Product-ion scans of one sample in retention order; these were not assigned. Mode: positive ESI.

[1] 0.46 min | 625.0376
622.029 100
623.032 17
540.006 10
477.989 4
558.017 4
475.993 2

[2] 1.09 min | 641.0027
602.022 100
603.025 16
518.004 11
582.024 9
540.012 8
641.010 8
604.024 6
538.004 5

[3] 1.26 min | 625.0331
622.029 100
623.032 18
540.006 10
477.989 4
558.018 4
393.971 2
475.994 2

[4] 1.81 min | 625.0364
622.029 100
623.033 18
540.006 10
477.990 4
558.017 4
475.994 2
393.971 2

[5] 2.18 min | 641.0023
602.023 100
603.021 22
582.021 10
640.993 6
540.003 6
455.986 6
518.007 5

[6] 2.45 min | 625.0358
622.029 100
623.032 18
540.007 11
477.990 4
558.017 4
475.994 2
393.972 2

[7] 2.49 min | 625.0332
622.029 100
623.032 18
540.006 10
477.989 4
558.016 4
475.994 2

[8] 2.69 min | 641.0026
602.021 100
603.024 22
540.002 9
641.002 8
622.020 7
582.017 7
518.000 6
521.996 5
455.990 5
538.000 4

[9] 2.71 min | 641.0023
602.022 100
603.029 15
641.002 10
582.020 7
622.023 6
455.984 5

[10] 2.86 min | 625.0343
622.029 100
623.032 18
540.007 11
477.990 4
558.017 4
475.993 2

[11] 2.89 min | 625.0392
622.029 100
623.032 17
540.006 10
477.989 4
558.015 4
475.993 2

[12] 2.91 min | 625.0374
622.029 100
623.032 18
540.006 10
477.989 4
558.016 4
475.993 2

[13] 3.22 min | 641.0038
602.022 100
603.025 13
622.035 10
582.023 7
641.007 6
562.013 5
540.008 4

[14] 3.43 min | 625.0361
622.029 100
623.033 18
540.006 10
558.017 4
477.990 4
475.994 2
455.987 2

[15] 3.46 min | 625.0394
622.029 100
623.032 19
540.006 10
477.990 4
558.018 4
475.993 2
393.969 2

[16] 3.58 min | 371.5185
297.993 100
247.933 85
311.953 66
156.999 54
353.955 53
355.956 49
120.979 49
276.988 47
331.953 45
269.940 44

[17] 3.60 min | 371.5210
58.963 100
355.955 95
297.994 82
138.988 58
269.936 57
120.979 57
331.956 57
288.988 48
243.942 43
247.935 43

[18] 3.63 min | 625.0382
622.029 100
623.032 18
540.006 10
477.990 4
558.017 4
475.994 2
393.970 2

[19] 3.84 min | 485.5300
385.049 100
311.082 31
386.055 16
156.076 15
367.041 15
387.044 10
156.012 8
403.058 8
349.032 7
173.082 5

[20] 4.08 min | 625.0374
622.029 100
623.032 17
540.006 10
477.989 4
558.017 3
475.994 2

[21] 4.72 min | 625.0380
622.029 100
623.032 18
540.006 11
477.989 4
558.017 4
475.994 2
393.971 2

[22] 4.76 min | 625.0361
622.029 100
623.032 18
540.005 10
477.989 4
558.017 4
475.993 2

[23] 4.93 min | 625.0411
622.029 100
623.032 18
540.006 11
477.990 4
558.016 3
475.993 2
393.972 2

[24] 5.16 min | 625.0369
622.029 100
623.032 18
540.007 10
477.990 4
558.017 4
475.993 2

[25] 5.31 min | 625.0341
622.029 100
623.032 18
540.007 11
477.989 4
558.016 4
475.993 3

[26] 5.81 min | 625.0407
622.029 100
623.032 18
540.006 11
477.989 4
558.018 4
475.993 3
393.972 2
455.987 2

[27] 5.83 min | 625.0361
622.029 100
623.033 18
540.007 10
477.990 4
558.017 4
475.994 2
393.971 2

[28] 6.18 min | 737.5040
737.503 100
737.383 5

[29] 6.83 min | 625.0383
622.029 100
623.032 17
540.006 10
477.991 4
558.018 3
455.987 2
475.995 2

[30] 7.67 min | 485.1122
485.114 100

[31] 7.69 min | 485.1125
485.113 100

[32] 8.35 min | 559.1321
559.130 100
216.924 4
223.065 3
158.964 2
357.065 2
225.053 2
301.055 2
220.936 2
184.888 2
288.918 2

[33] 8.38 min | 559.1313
559.132 100
357.071 3
158.966 3
184.889 2
223.064 2
301.059 2
226.045 2
288.926 2
225.040 2
90.978 2

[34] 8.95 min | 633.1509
633.151 100
357.068 10
226.952 10
299.064 4
158.965 4
301.062 4
355.068 4
223.065 4
90.978 3
358.070 3

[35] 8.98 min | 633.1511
633.150 100
226.951 25
158.964 7
357.069 6
356.072 3
301.062 2
224.064 2
287.007 2
355.070 2
91.058 2

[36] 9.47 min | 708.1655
708.171 100
226.950 15
200.952 15
158.963 11
129.988 10

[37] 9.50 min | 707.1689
707.168 100
226.952 5
357.069 5
224.063 4
299.064 3
184.075 3
200.951 2
225.063 2
129.987 2
158.964 2

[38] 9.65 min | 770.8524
226.952 100
158.965 25
362.926 19
430.914 14
90.976 6
265.962 6
627.526 5
427.859 4
629.543 4
226.916 4

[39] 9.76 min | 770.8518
226.951 100
362.926 24
430.916 16
158.965 15
90.977 10
294.939 7
216.922 6
184.075 5
195.005 4
265.965 4

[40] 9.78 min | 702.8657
226.951 100
158.965 32
362.929 20
265.965 9
90.977 8
294.939 5
430.910 5
227.955 4
320.862 3
129.985 3

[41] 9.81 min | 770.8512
226.952 100
362.924 27
158.966 16
430.917 14
90.977 11
184.072 9
294.941 8
265.963 7
627.534 5
320.867 4

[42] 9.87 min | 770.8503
226.953 100
158.964 24
362.930 19
430.917 14
90.975 10
294.939 9
216.926 8
129.989 6
265.966 5
627.536 5

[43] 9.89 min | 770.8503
226.952 100
362.925 19
158.964 16
90.977 6
294.944 5
227.958 5
216.923 5
265.964 5
430.914 5
200.953 5

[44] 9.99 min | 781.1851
781.188 100
226.952 29
216.924 12
265.965 7
355.069 6
158.967 6
129.989 6
356.070 6
357.072 6
90.977 5

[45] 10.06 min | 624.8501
622.030 100
623.032 16
540.006 11
558.017 4
477.990 3
226.952 2

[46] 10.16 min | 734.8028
226.952 100
158.965 32
90.978 20
362.930 15
129.988 15
265.966 13
216.924 11
294.941 9
243.945 5
430.915 4

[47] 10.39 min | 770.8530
226.952 100
362.927 28
158.965 18
265.962 11
294.942 11
430.916 10
90.977 7
216.923 6
498.901 4
437.876 4

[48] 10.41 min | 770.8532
226.952 100
158.965 24
362.930 23
265.964 13
430.913 13
90.976 6
294.941 6
216.925 4
218.918 4
498.900 4

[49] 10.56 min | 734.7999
226.951 100
158.964 33
265.964 11
90.976 9
362.925 9
216.924 7
129.986 6
352.897 6
294.941 5
255.934 4

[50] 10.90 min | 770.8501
226.952 100
362.927 21
158.965 14
430.915 11
265.963 9
90.978 6
227.957 6
294.940 5
129.985 3
498.894 2

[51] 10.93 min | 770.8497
226.952 100
362.928 21
158.964 17
430.915 13
265.963 12
294.941 9
90.976 7
227.954 4
129.987 3
498.905 2

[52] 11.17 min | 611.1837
355.071 100
239.097 45
299.061 43
285.011 42
200.953 41
167.055 30
226.953 27
357.068 21
356.073 21
158.965 19

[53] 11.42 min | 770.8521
226.952 100
362.928 23
158.964 16
430.915 14
294.938 12
265.962 7
90.977 5
227.954 4
363.931 3
129.988 2

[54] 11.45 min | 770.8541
226.952 100
362.928 23
158.965 15
430.916 11
294.937 9
265.965 6
90.977 4
227.956 3
498.910 3
129.988 2

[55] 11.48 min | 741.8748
226.952 100
265.964 90
158.964 29
401.939 22
129.988 18
197.977 15
362.927 12
430.915 11
469.922 9
294.939 7

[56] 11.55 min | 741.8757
265.962 100
226.952 94
129.988 22
158.966 19
401.939 15
266.968 9
90.976 8
200.953 8
197.975 8
469.924 8

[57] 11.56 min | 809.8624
226.952 100
265.963 84
158.964 16
362.924 16
401.936 15
430.915 13
469.926 13
129.989 10
216.924 9
333.948 8

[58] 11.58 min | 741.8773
265.963 100
226.952 95
158.966 28
129.988 25
197.975 16
401.938 14
469.924 12
362.927 11
90.978 9
200.952 7

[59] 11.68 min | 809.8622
226.952 100
265.963 86
158.963 23
401.940 18
469.925 16
129.988 15
362.926 13
430.912 10
197.976 7
333.948 6

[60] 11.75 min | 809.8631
226.952 100
265.963 95
401.940 17
362.924 16
129.988 16
158.964 15
469.925 13
430.911 12
90.976 7
197.978 6

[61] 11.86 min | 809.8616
226.952 100
265.962 82
362.928 23
401.937 19
158.964 17
129.989 12
469.924 12
430.911 10
266.966 8
333.953 7

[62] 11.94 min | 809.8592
265.962 100
226.951 93
158.964 21
362.925 20
401.937 16
469.929 12
430.918 10
197.976 7
333.955 6
537.909 4

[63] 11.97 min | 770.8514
226.952 100
362.927 21
158.964 18
430.915 10
294.938 7
288.923 5
265.959 5
227.957 4
90.977 3
216.923 3

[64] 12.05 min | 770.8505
226.952 100
362.927 18
158.964 18
430.915 16
294.941 6
265.967 5
90.976 4
228.957 3
227.959 2
498.903 2

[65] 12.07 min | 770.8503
226.952 100
362.928 23
158.964 21
430.914 11
294.939 5
90.976 5
227.955 5
265.964 2
288.925 2
129.988 2

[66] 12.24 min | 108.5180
97.011 100
57.937 52
101.948 44
106.014 35
92.950 30
99.949 30
102.957 27

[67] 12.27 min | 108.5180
99.949 100
87.004 41
72.937 40
106.015 35
57.938 33
97.011 33
90.949 32
101.947 18
96.012 16

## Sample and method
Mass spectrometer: impact
Method: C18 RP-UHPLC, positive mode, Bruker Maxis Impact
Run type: blank
Data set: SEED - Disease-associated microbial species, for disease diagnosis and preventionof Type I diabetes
